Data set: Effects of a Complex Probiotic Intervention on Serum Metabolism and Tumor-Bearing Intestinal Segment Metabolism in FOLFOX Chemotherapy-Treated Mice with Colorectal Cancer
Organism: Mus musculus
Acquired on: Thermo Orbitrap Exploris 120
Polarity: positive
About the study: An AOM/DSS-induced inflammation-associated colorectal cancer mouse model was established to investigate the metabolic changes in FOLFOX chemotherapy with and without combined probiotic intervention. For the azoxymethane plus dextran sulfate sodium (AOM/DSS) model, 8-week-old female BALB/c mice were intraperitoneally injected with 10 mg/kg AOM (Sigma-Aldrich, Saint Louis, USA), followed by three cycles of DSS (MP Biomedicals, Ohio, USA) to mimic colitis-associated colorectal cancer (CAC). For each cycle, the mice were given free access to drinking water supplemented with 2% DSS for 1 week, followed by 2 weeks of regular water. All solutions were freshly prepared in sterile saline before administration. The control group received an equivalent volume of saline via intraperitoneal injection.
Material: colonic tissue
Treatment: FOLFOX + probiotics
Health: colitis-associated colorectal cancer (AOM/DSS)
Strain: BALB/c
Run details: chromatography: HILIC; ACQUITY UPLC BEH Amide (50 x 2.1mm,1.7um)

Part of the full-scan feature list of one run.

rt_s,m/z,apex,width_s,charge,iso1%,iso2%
47,228.268,9.7e4,3,-,-,-
47,156.138,9.6e4,59,-,-,-
47,777.232,9.0e4,13,-,-,-
47,101.071,8.6e4,25,-,-,-
47,363.082,8.2e4,15,-,-,-
47,240.180,8.0e4,14,-,-,-
47,288.253,7.1e4,21,-,-,-
48,189.066,4.0e5,23,-,-,-
48,400.305,2.2e5,6,-,-,-
48,100.076,2.1e5,35,-,-,-
48,158.012,1.9e5,25,-,-,-
48,175.086,1.6e5,24,-,-,-
48,289.033,1.1e5,4,-,-,-
48,127.086,9.3e4,25,-,-,-
48,228.195,8.7e4,24,-,-,-
48,112.058,8.0e4,23,-,-,-
48,241.154,7.6e4,5,-,-,-
48,166.050,3.9e5,22,-,-,-
48,232.129,3.5e5,4,-,-,-
48,513.318,3.2e5,5,1,30,-
48,214.118,2.9e5,4,-,-,-
48,421.258,2.2e5,10,2,37,-
48,215.102,1.7e5,3,-,-,-
48,175.050,1.7e5,23,-,-,-
48,218.092,1.4e5,21,-,-,-
48,883.517,1.1e5,11,-,-,-
48,495.305,9.1e4,3,-,-,-
49,242.284,6.9e5,4,1,15,-
49,177.066,3.1e5,25,-,-,-
49,274.093,2.9e5,22,-,-,-
49,286.310,2.2e5,5,-,-,-
49,802.595,1.4e5,7,-,-,-
49,275.277,1.3e5,24,-,-,-
49,70.029,1.3e5,26,-,-,-
49,784.491,9.8e4,10,-,-,-
49,219.056,9.3e4,4,-,-,-
49,650.475,8.9e4,3,-,-,-
49,271.094,7.9e4,15,-,-,-
49,902.573,7.0e4,7,-,-,-
49,115.086,6.8e4,23,-,-,-
50,320.294,1.0e6,3,1,23,-
50,511.302,3.6e5,5,1,27,-
50,401.261,3.1e5,13,2,35,-
50,142.035,2.8e5,27,-,-,-
50,191.081,1.9e5,27,-,-,-
50,443.272,1.8e5,13,2,46,-
50,149.071,1.8e5,27,-,-,-
50,493.291,1.7e5,5,-,-,-
50,533.285,1.3e5,5,-,-,-
50,248.124,1.1e5,3,-,-,-
50,183.965,1.0e5,19,-,-,-
50,202.057,9.8e4,20,-,-,-
50,282.119,8.9e4,3,-,-,-
50,549.258,8.8e4,3,-,-,-
50,800.580,8.0e4,6,-,-,-
50,535.301,7.8e4,4,-,-,-
50,124.087,6.4e4,30,-,-,-
51,99.055,5.2e5,33,-,-,-
51,200.237,2.8e5,4,-,-,-
51,257.066,1.5e5,21,-,-,-
51,141.102,1.5e5,72,-,-,-
51,104.070,1.3e5,28,-,-,-
51,497.279,1.0e5,5,-,-,-
51,416.300,9.9e4,9,-,-,-
52,313.154,4.3e5,6,1,22,-
52,367.172,3.9e5,5,-,-,-
52,260.160,1.6e5,4,-,-,-
52,317.181,7.7e4,3,-,-,-
52,102.066,6.3e4,18,-,-,-
52,300.289,6.3e4,5,-,-,-
52,242.077,1.3e5,15,-,-,-
52,120.081,6.7e4,18,-,-,-
52,109.076,6.7e4,18,-,-,-
53,507.269,1.0e6,5,1,24,-
53,318.148,8.5e5,7,1,18,-
53,235.119,8.0e5,5,1,13,-
53,523.243,8.0e5,5,1,22,9
53,449.266,4.4e5,5,1,23,-
53,530.345,4.2e5,6,1,31,-
53,313.273,4.2e5,5,1,20,-
53,356.104,2.6e5,7,-,-,-
53,180.086,2.5e5,5,-,-,-
53,423.275,2.3e5,12,-,-,-
53,545.225,1.8e5,5,-,-,-
53,251.150,1.7e5,5,-,-,-
53,175.082,1.7e5,3,-,-,-
53,167.081,1.5e5,111,-,-,-
53,273.090,1.1e5,4,-,-,-
53,340.130,1.1e5,6,-,-,-
53,214.253,9.6e4,3,-,-,-
53,197.064,7.7e4,3,-,-,-
53,227.139,6.6e4,16,-,-,-
53,143.081,6.4e4,16,-,-,-
54,529.251,1.3e5,5,-,-,-
54,371.228,1.3e5,13,-,-,-
54,495.320,1.1e5,23,-,-,-
54,502.314,1.1e5,7,-,-,-
54,158.060,7.2e4,18,-,-,-
54,200.103,1.1e6,3,-,-,-
54,201.087,6.6e5,3,-,-,-
54,122.081,5.5e5,25,-,-,-
54,240.095,4.2e5,4,-,-,-
54,256.069,4.2e5,4,-,-,-
54,124.024,3.3e5,24,-,-,-
54,262.139,2.8e5,4,-,-,-
54,154.097,2.4e5,5,-,-,-
54,169.060,2.2e5,6,-,-,-
54,125.038,2.1e5,4,-,-,-
54,483.272,1.4e5,5,-,-,-
54,142.976,8.5e4,16,-,-,-
54,465.261,7.9e4,5,-,-,-
54,561.199,7.4e4,3,-,-,-
54,165.138,7.0e4,19,-,-,-
54,285.073,6.9e4,7,-,-,-
55,299.089,5.0e5,23,-,-,-
55,463.282,2.5e5,51,1,35,64
55,114.091,1.7e5,30,-,-,-
55,423.776,1.0e5,12,-,-,-
55,72.044,1.0e5,21,-,-,-
55,136.043,8.2e4,15,-,-,-
55,84.044,7.5e4,23,-,-,-
55,394.278,7.3e4,5,-,-,-
55,123.091,6.6e4,24,-,-,-
56,288.155,3.1e5,6,-,-,-
56,302.305,1.1e5,5,-,-,-
56,326.111,1.1e5,6,-,-,-
56,158.972,1.0e5,21,-,-,-
56,176.082,1.0e5,27,-,-,-
56,384.195,9.9e4,4,-,-,-
56,339.137,9.4e4,5,-,-,-
56,310.137,6.9e4,6,-,-,-
57,120.055,1.8e5,19,-,-,-
57,168.954,1.3e5,17,-,-,-
57,271.140,8.1e4,6,-,-,-
57,278.134,7.3e4,4,-,-,-
57,248.124,1.7e5,5,-,-,-
57,286.080,1.5e5,5,-,-,-
57,776.578,1.2e5,8,1,39,-
57,137.107,1.1e5,25,-,-,-
57,270.105,9.6e4,4,-,-,-
57,139.988,8.2e4,18,-,-,-
57,202.180,7.5e4,8,-,-,-
58,137.046,6.0e5,14,-,-,-
58,170.092,1.9e5,13,-,-,-
58,184.928,1.6e5,16,-,-,-
58,187.225,1.4e5,44,-,-,-
58,430.389,1.3e5,4,-,-,-
58,341.073,1.1e5,3,-,-,-
58,335.934,9.5e4,12,-,-,-
59,158.165,7.5e5,22,-,-,-
59,244.129,1.7e5,9,-,-,-
59,321.059,1.5e5,6,-,-,-
59,200.902,9.3e4,16,-,-,-
59,413.247,9.3e4,5,-,-,-
59,178.971,7.4e4,12,-,-,-
59,74.060,2.9e5,21,-,-,-
59,326.088,2.6e5,8,-,-,-
59,119.081,2.5e5,4,-,-,-
59,126.022,9.1e4,19,-,-,-
59,238.118,9.1e4,4,-,-,-
59,192.944,7.3e4,10,-,-,-
60,151.061,6.0e5,5,-,-,-
60,150.112,4.6e5,6,-,-,-
60,283.103,3.1e5,6,-,-,-
60,167.048,2.9e5,25,-,-,-
60,272.160,2.4e5,11,-,-,-
60,250.956,1.1e5,17,-,-,-
60,305.085,1.1e5,6,-,-,-
60,240.866,9.8e4,12,-,-,-
60,351.908,8.4e4,13,-,-,-
61,139.915,5.0e5,15,-,-,-
61,439.143,3.5e5,8,1,26,-
61,188.175,2.2e5,23,-,-,-
61,208.918,1.9e5,12,-,-,-
61,445.288,1.4e5,13,-,-,-
61,293.896,8.1e4,8,-,-,-
61,141.913,7.9e4,13,-,-,-
61,232.129,7.5e5,4,1,8,-
61,107.967,5.7e5,16,-,-,-
61,123.941,5.4e5,15,-,-,-
61,270.085,3.8e5,4,-,-,-
61,199.999,3.5e5,24,-,-,-
61,254.111,3.2e5,4,-,-,-
61,126.102,2.6e5,27,-,-,-
61,74.098,1.8e5,11,-,-,-
61,209.052,7.8e4,14,-,-,-
61,225.029,7.3e4,15,-,-,-
61,215.102,6.8e4,4,-,-,-
61,394.847,6.4e4,6,-,-,-
62,181.028,1.1e6,28,-,-,-
62,184.003,4.8e5,18,-,-,-
62,402.358,4.2e5,5,1,26,-
62,168.025,4.0e5,17,-,-,-
62,224.892,1.8e5,12,-,-,-
62,309.870,1.1e5,10,-,-,-
62,325.844,8.6e4,8,-,-,-
63,113.046,3.1e5,24,-,-,-
63,89.107,1.7e5,20,-,-,-
63,115.050,7.0e4,13,-,-,-
64,140.002,9.8e5,27,-,-,-
64,183.061,4.7e5,27,-,-,-
64,88.050,3.4e5,26,-,-,-
64,74.100,1.0e5,6,-,-,-
64,159.168,6.9e4,17,-,-,-
64,184.064,4.8e5,4,-,-,-
64,262.140,4.3e5,4,-,-,-
64,237.134,1.2e5,4,-,-,-
64,300.093,1.2e5,19,-,-,-
64,375.130,1.1e5,5,-,-,-
64,245.113,9.8e4,4,-,-,-
64,186.944,9.5e4,4,-,-,-
64,222.020,9.4e4,3,-,-,-
64,154.134,8.7e4,5,-,-,-
64,170.970,8.4e4,4,-,-,-
64,139.050,8.1e4,4,-,-,-
64,160.060,7.7e4,14,-,-,-
65,130.159,1.1e6,6,1,7,-
65,244.079,5.5e5,5,-,-,-
65,222.097,5.0e5,5,-,-,-
65,260.053,3.9e5,5,-,-,-
65,361.992,3.0e5,5,-,-,-
65,305.153,2.1e5,6,-,-,-
65,346.018,2.0e5,4,-,-,-
65,350.211,1.9e5,4,-,-,-
65,377.966,1.4e5,5,-,-,-
65,203.045,8.2e4,7,-,-,-
66,162.066,5.4e5,21,1,9,-
66,204.086,5.2e5,6,-,-,-
66,163.050,4.0e5,15,-,-,-
66,112.896,3.6e5,4,-,-,-
66,267.072,3.0e5,19,-,-,-
66,100.039,2.7e5,16,-,-,-
66,186.076,2.1e5,7,-,-,-
66,407.240,2.1e5,4,-,-,-
66,89.071,2.1e5,5,-,-,-
66,423.214,1.7e5,4,-,-,-
66,204.097,1.6e5,4,-,-,-
66,369.094,1.3e5,4,-,-,-
66,114.893,1.0e5,3,-,-,-
66,242.054,9.8e4,3,-,-,-
66,267.155,8.6e4,4,-,-,-
66,385.068,7.9e4,3,-,-,-
66,96.922,4.5e5,4,-,-,-
66,80.948,3.0e5,4,-,-,-
66,335.221,2.0e5,6,-,-,-
66,317.211,2.0e5,5,-,-,-
66,98.919,1.2e5,4,-,-,-
66,126.066,6.7e4,15,-,-,-
67,79.230,2.8e5,2,-,-,-
67,79.008,2.4e5,2,-,-,-
67,79.451,2.0e5,2,-,-,-
67,290.002,1.8e5,8,-,-,-
67,141.006,1.1e5,8,-,-,-
67,762.027,1.0e5,3,-,-,-
67,650.440,8.6e4,5,-,-,-
67,467.301,7.9e4,9,-,-,-
67,128.107,7.7e4,26,-,-,-
67,776.553,6.9e4,8,-,-,-
67,159.017,6.3e4,4,-,-,-
68,716.024,4.2e5,10,-,-,-
68,737.104,4.0e5,9,-,-,-
68,720.019,3.6e5,10,-,-,-
68,313.078,1.4e5,8,-,-,-
68,71.037,1.3e5,6,-,-,-
68,616.345,1.3e5,8,-,-,-
68,291.999,1.1e5,8,-,-,-
68,288.005,1.1e5,8,-,-,-
68,728.005,1.0e5,9,-,-,-
68,315.075,8.9e4,9,-,-,-
68,98.096,8.5e4,59,-,-,-
68,307.973,6.5e4,3,-,-,-
68,739.101,7.0e5,9,-,-,-
68,236.113,2.3e5,4,-,-,-
68,747.090,1.5e5,9,-,-,-
68,234.041,1.4e5,7,-,-,-
68,262.103,1.1e5,3,-,-,-
68,305.976,1.0e5,7,-,-,-
68,311.081,8.7e4,7,-,-,-
68,234.108,8.3e4,3,-,-,-
68,194.070,8.1e4,6,-,-,-
68,196.067,7.6e4,6,-,-,-
69,78.786,4.4e5,3,-,-,-
69,79.674,4.4e5,3,-,-,-
69,113.034,4.3e5,4,-,-,-
69,245.076,4.1e5,4,-,-,-
69,730.002,4.0e5,9,-,-,-
69,84.081,3.7e5,9,-,-,-
69,232.043,2.9e5,8,-,-,-
69,230.046,2.2e5,7,-,-,-
69,714.028,2.1e5,9,-,-,-
69,307.074,1.3e5,5,-,-,-
70,656.069,4.4e5,7,-,-,-
70,392.051,1.4e5,5,-,-,-
70,715.146,1.2e5,5,-,-,-
70,567.074,9.2e4,5,-,-,-
70,367.547,8.9e4,5,-,-,-
70,723.532,8.9e4,5,-,-,-
70,552.560,8.8e4,3,-,-,-
70,726.083,8.2e4,5,-,-,-
70,717.143,7.2e4,5,-,-,-
70,884.538,6.9e4,5,-,-,-
70,554.057,1.0e6,6,1,52,36
70,874.073,1.0e6,5,-,-,-
70,660.063,8.4e5,7,1,8,73
70,393.050,7.7e5,7,-,-,-
70,391.053,7.3e5,7,-,-,-
70,605.062,7.1e5,6,-,-,-
70,289.041,5.8e5,7,-,-,-
70,550.062,5.3e5,5,-,-,-
70,442.059,3.8e5,6,1,20,-
70,821.069,3.4e5,6,-,-,-
70,495.062,2.3e5,6,-,-,-
70,419.552,2.2e5,5,-,-,-
70,874.571,1.8e5,4,1,64,67
70,979.080,1.6e5,5,-,-,-
70,366.548,1.4e5,5,-,-,-
70,364.551,1.4e5,4,-,-,-
70,611.054,1.4e5,5,-,-,-
70,714.566,1.2e5,4,-,-,-
70,713.567,1.2e5,3,-,-,-
70,337.051,1.1e5,5,-,-,-
70,505.048,1.1e5,5,-,-,-
70,183.034,1.0e5,7,-,-,-
70,311.548,9.5e4,3,-,-,-
70,158.096,9.4e4,30,-,-,-
70,601.069,9.2e4,5,-,-,-
70,562.524,8.2e4,5,-,-,-
70,722.535,7.6e4,6,-,-,-
70,568.072,7.6e4,5,-,-,-
70,154.061,7.1e4,4,-,-,-
70,563.523,6.6e4,5,-,-,-
71,79.230,1.1e6,6,-,-,-
71,553.058,1.1e6,5,-,-,-
71,873.074,1.0e6,5,-,-,-
71,499.057,9.9e5,6,-,-,-
71,79.008,9.6e5,6,-,-,-
71,444.056,9.5e5,6,1,31,-
71,79.452,8.8e5,6,-,-,-
71,872.076,8.5e5,5,-,-,-
71,551.061,8.3e5,5,-,-,-
71,658.066,8.0e5,7,-,-,-
71,607.059,8.0e5,5,1,36,48
71,501.054,7.7e5,6,-,-,-
71,497.059,7.2e5,6,-,-,-
71,181.037,7.1e5,7,-,-,-
71,78.786,4.7e5,3,-,-,-
71,395.047,3.9e5,7,-,-,-
71,870.079,3.8e5,5,-,-,-
71,603.065,3.5e5,6,-,-,-
71,389.056,3.2e5,7,-,-,-
71,664.057,3.2e5,7,-,-,-
71,450.047,3.1e5,6,-,-,-
71,1112.587,2.7e5,4,1,95,75
71,604.064,2.3e5,5,-,-,-
71,981.077,1.9e5,5,1,89,-
71,471.556,1.8e5,5,-,-,-
71,873.574,1.8e5,4,-,-,-
71,1111.589,1.7e5,5,-,-,-
71,420.550,1.7e5,4,-,-,-
71,714.998,1.7e5,5,-,-,-
71,714.981,1.5e5,5,-,-,-
71,397.044,1.5e5,6,-,-,-
71,549.064,1.4e5,4,-,-,-
71,654.072,1.4e5,5,-,-,-
71,978.083,1.3e5,3,-,-,-
71,470.558,1.2e5,5,-,-,-
71,712.568,1.2e5,5,-,-,-
71,500.054,1.1e5,5,-,-,-
71,312.547,1.1e5,4,-,-,-
71,78.564,1.1e5,5,-,-,-
71,553.559,1.1e5,3,-,-,-
71,711.568,1.1e5,3,-,-,-
71,815.079,1.0e5,5,-,-,-
71,291.038,1.0e5,6,-,-,-
71,1035.079,1.0e5,3,-,-,-
71,421.549,9.3e4,3,-,-,-
71,526.556,8.7e4,3,-,-,-
71,548.067,8.7e4,3,-,-,-
71,286.044,7.9e4,5,-,-,-
71,716.561,7.8e4,5,-,-,-
71,889.087,7.5e4,5,-,-,-
71,363.553,7.0e4,3,-,-,-
71,310.550,6.8e4,3,-,-,-
72,1192.092,1.0e6,4,1,27,-
72,875.071,9.9e5,4,1,76,41
72,448.050,7.2e5,6,-,-,-
72,1190.095,6.5e5,5,1,28,-
72,1198.083,6.2e5,5,1,18,-
72,871.077,5.9e5,5,-,-,-
72,79.674,5.2e5,3,-,-,-
72,606.061,4.5e5,5,-,-,-
72,503.051,3.9e5,6,-,-,-
72,819.072,3.6e5,6,-,-,-
72,344.041,3.1e5,6,-,-,-
72,1188.098,2.6e5,5,-,-,-
72,418.553,2.6e5,5,-,-,-
72,823.067,2.3e5,5,-,-,-
72,447.051,2.2e5,6,-,-,-
72,817.075,2.1e5,5,-,-,-
72,79.896,2.1e5,5,-,-,-
